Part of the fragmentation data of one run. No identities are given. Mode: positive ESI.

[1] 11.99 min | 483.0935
**++++ [>50%]** 357.1469
**++ [5-20%]** 80.9485 217.0455 217.0723 303.3317
**+ [<5%]** 57.0704 109.8628 120.0754

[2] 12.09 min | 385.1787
**++++ [>50%]** 385.1781
**++ [5-20%]** 74.0973 107.1359 177.8585

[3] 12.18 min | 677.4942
**++++ [>50%]** 74.0971
**++ [5-20%]** 303.3166 357.1481
**+ [<5%]** 57.0706 61.8973 157.9754 190.8665 345.4182 640.3007

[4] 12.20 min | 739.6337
**++++ [>50%]** 739.6340
**+++ [20-50%]** 458.3614
**++ [5-20%]** 303.3149
**+ [<5%]** 52.9959 74.0971 126.9931 346.3108

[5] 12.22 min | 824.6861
**++++ [>50%]** 543.4136 824.6847
**++ [5-20%]** 223.2696 357.1475
**+ [<5%]** 74.0970 89.8682 208.8329 349.9851 597.1725

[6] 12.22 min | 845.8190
**++++ [>50%]** 210.1855
**+++ [20-50%]** 74.0971 227.2121
**++ [5-20%]** 474.4285 491.4551
**+ [<5%]** 75.1003 95.0856 210.2083 277.8367 290.7616 303.3131 410.3141 495.8204

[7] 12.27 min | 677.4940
**++++ [>50%]** 74.0971
**++ [5-20%]** 357.1476
**+ [<5%]** 57.0706 67.9570 80.9485 303.3444 638.2861

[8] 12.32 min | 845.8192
**++++ [>50%]** 210.1855
**+++ [20-50%]** 227.2120
**++ [5-20%]** 74.0972 474.4313 491.4586
**+ [<5%]** 83.0859 95.0863 109.1016 209.2030 210.1615 223.2662

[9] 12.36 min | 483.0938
**++++ [>50%]** 357.1470
**+++ [20-50%]** 216.7958
**++ [5-20%]** 80.9484 303.3106
**+ [<5%]** 228.0778

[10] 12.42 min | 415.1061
**++++ [>50%]** 357.1472
**+++ [20-50%]** 80.9485
**++ [5-20%]** 82.9455 303.3265
**+ [<5%]** 90.9771 111.0859 332.4009 357.1981 398.1736

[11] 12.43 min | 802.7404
**++++ [>50%]** 186.1491
**+++ [20-50%]** 154.1228
**++ [5-20%]** 74.0973 109.1013
**+ [<5%]** 56.0503 65.9593 69.0707 416.3496 448.3790 466.2254

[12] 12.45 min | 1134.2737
**++++ [>50%]** 1134.2744
**++ [5-20%]** 78.9812 91.0576 104.9370 167.0552 225.0434 239.0945 256.2342 303.3234 357.1483 407.1944 459.0443

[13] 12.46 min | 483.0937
**++++ [>50%]** 357.1467
**++ [5-20%]** 64.9781 80.9484 82.9451 89.0604 90.9768 332.8687 396.7409
**+ [<5%]** 357.0969

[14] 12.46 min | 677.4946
**++++ [>50%]** 74.0971
**++ [5-20%]** 357.1481 605.1624

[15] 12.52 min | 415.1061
**++++ [>50%]** 357.1469
**+++ [20-50%]** 80.9485
**++ [5-20%]** 82.9453 171.0140
**+ [<5%]** 73.0226 90.9773 104.0587 251.8498

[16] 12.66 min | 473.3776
**++++ [>50%]** 74.0970
**+++ [20-50%]** 64.9779 80.9485 303.3423 357.1483
**++ [5-20%]** 52.0217 288.3170 303.3107 366.9064

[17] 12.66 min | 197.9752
**++++ [>50%]** 62.9825 129.9879 142.1590
**++ [5-20%]** 69.0707 85.9985 90.9767 193.9322

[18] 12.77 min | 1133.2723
**++++ [>50%]** 1133.2689
**++ [5-20%]** 91.0579 125.9153 167.0556 219.8519 225.0437 239.0953 241.0912 299.0614 300.0626 301.0612 355.0718 359.0279 360.0282 361.0294 1005.2352
**+ [<5%]** 157.8309 158.9638 164.9894 187.9121 407.1201 431.0871 600.7787

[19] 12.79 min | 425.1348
**++++ [>50%]** 357.1469
**+++ [20-50%]** 216.9275
**++ [5-20%]** 157.0050 162.2076

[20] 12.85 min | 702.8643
**++++ [>50%]** 90.9772 158.9644 226.9516
**++ [5-20%]** 80.9485 89.0609 129.9881 156.1754 157.1781 265.9631 303.3127 303.3437 362.9265 371.1620 456.1493
**+ [<5%]** 216.9225 375.4232

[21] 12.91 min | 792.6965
**++++ [>50%]** 792.6971
**+++ [20-50%]** 217.7581 511.4246 513.4404
**++ [5-20%]** 303.3303
**+ [<5%]** 88.0747 90.9767 95.0360 174.1363 374.1791 397.3030 449.5402 467.0505 548.0098

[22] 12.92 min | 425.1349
**++++ [>50%]** 357.1464
**++ [5-20%]** 190.8963 283.2144 303.3205

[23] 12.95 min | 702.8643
**++++ [>50%]** 90.9772 158.9644 226.9519
**++ [5-20%]** 129.9878 371.1632
**+ [<5%]** 63.9883 80.9481 136.9382 181.7960 226.9265 226.9762 269.2335 303.3112 630.9542

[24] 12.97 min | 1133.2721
**++++ [>50%]** 1133.2743
**++ [5-20%]** 91.0580 167.0557 225.0419 239.0956 240.0961 241.0931 285.0077 287.0067 299.0620 300.0629 301.0595 303.3386 361.0252
**+ [<5%]** 96.0647 119.9948 125.9158 149.0450 168.0561 216.9236 227.0431 303.3049 357.0675 359.0277 365.6915 635.5553 1033.0209

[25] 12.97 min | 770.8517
**++++ [>50%]** 90.9773 158.9643 226.9520
**+++ [20-50%]** 129.9880 210.1859
**++ [5-20%]** 80.9484 125.8948 220.1343 227.2118 254.9496 265.7699 265.9613 303.3109 303.3449 362.9265 371.1623

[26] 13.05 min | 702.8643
**++++ [>50%]** 90.9772 158.9644 226.9516
**++ [5-20%]** 80.9485 129.9878 303.3394 362.9272 371.1634
**+ [<5%]** 89.0605 134.0454 152.1838 265.9621 368.9019

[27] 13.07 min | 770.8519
**++++ [>50%]** 90.9772 158.9645 226.9517
**++ [5-20%]** 129.9876 197.9743 265.9633 362.9258 371.1628
**+ [<5%]** 63.9403 80.9484 81.0641 169.0886 276.8545 331.6673 534.3909

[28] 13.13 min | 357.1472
**++++ [>50%]** 357.1465
**+++ [20-50%]** 217.1722
**++ [5-20%]** 158.8407 201.0628 303.3126 320.9351

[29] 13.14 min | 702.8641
**++++ [>50%]** 90.9772 158.9643 226.9517
**++ [5-20%]** 80.9485 129.9877 303.3157 362.9279 371.1631
**+ [<5%]** 62.9824 92.0847 110.9024 236.9864 265.9612 364.0957 457.2186

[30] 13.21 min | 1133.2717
**++++ [>50%]** 1133.2716
**+++ [20-50%]** 91.0580
**++ [5-20%]** 125.9153 167.0556 225.0431 239.0959 240.0957 241.0923 299.0610 300.0627 301.0593 303.3384 357.0713 359.0268 361.0293
**+ [<5%]** 149.0452 158.9651 286.0081 287.2581 360.0299 493.4323 687.7074 750.4803

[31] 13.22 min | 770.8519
**++++ [>50%]** 90.9772 158.9643 226.9517
**+++ [20-50%]** 216.8925
**++ [5-20%]** 80.9482 129.9876 265.9628 303.3284 304.9745 362.9257 371.1623 394.9982
**+ [<5%]** 139.8839 280.8995 294.9402 758.5612

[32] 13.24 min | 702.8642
**++++ [>50%]** 90.9772 158.9643 226.9517
**++ [5-20%]** 80.9485 129.9878 371.1630
**+ [<5%]** 226.9262 296.0532 303.3439 321.3689 362.9237

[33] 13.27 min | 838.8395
**++++ [>50%]** 90.9772 226.9517
**+++ [20-50%]** 158.9645
**++ [5-20%]** 80.9487 129.9878 135.9817 265.9630 294.9404 304.9705 362.9272 371.1638
**+ [<5%]** 266.1251

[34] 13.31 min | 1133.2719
**++++ [>50%]** 1133.2719
**++ [5-20%]** 91.0581 167.0560 225.0424 227.0403 239.0960 240.0951 299.0623 300.0614 303.3257 359.0273
**+ [<5%]** 129.9883 169.0525 241.0930 301.0606 355.0784 360.0325 361.0277 510.2913 734.5438

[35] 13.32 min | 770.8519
**++++ [>50%]** 90.9772 158.9642 226.9517
**++ [5-20%]** 80.9484 129.9879 226.9759 265.9641 362.9284 371.1648
**+ [<5%]** 270.1979 456.5393 466.9434 490.5003 761.6812

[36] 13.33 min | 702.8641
**++++ [>50%]** 90.9771 158.9643 226.9517
**++ [5-20%]** 129.9878 217.8707 217.8964 265.9617 362.9238 371.1621
**+ [<5%]** 58.8930 61.9156 62.9823 80.9485 160.8375 294.9403 303.3114 411.7358 603.9681

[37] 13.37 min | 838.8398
**++++ [>50%]** 90.9772 158.9641 226.9520
**+++ [20-50%]** 216.8951
**++ [5-20%]** 80.9484 129.9874 265.9627 303.3348 362.9281 371.1660 430.9108 467.9120 819.2081
**+ [<5%]** 72.0278 295.0284 441.4243

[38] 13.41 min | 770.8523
**++++ [>50%]** 90.9772 158.9643 226.9518
**++ [5-20%]** 129.9880 226.9264 265.9624 303.3134 303.3469 362.9252 371.1626
**+ [<5%]** 55.9682 115.0049 123.9003 207.2287 240.7770 294.9409 413.7426 707.7668

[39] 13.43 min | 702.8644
**++++ [>50%]** 90.9772 158.9643 226.9519
**++ [5-20%]** 129.9876 217.8754 371.1613
**+ [<5%]** 54.0724 80.9488 217.9010 218.9712 226.9264 303.3447 304.9724 362.9237 583.8336

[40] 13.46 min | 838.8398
**++++ [>50%]** 226.9515
**+++ [20-50%]** 90.9772 158.9646
**++ [5-20%]** 129.9879 265.9633 362.9266 371.1615 430.9120
**+ [<5%]** 62.9305 187.8058 257.1108 362.8699 736.1643

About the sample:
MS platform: Q Exactive HF
Method: LC-MS/MS positive mode, Q Exactive HF
Run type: blank
Data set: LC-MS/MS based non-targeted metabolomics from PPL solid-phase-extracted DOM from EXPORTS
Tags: DOM, LC-MS/MS
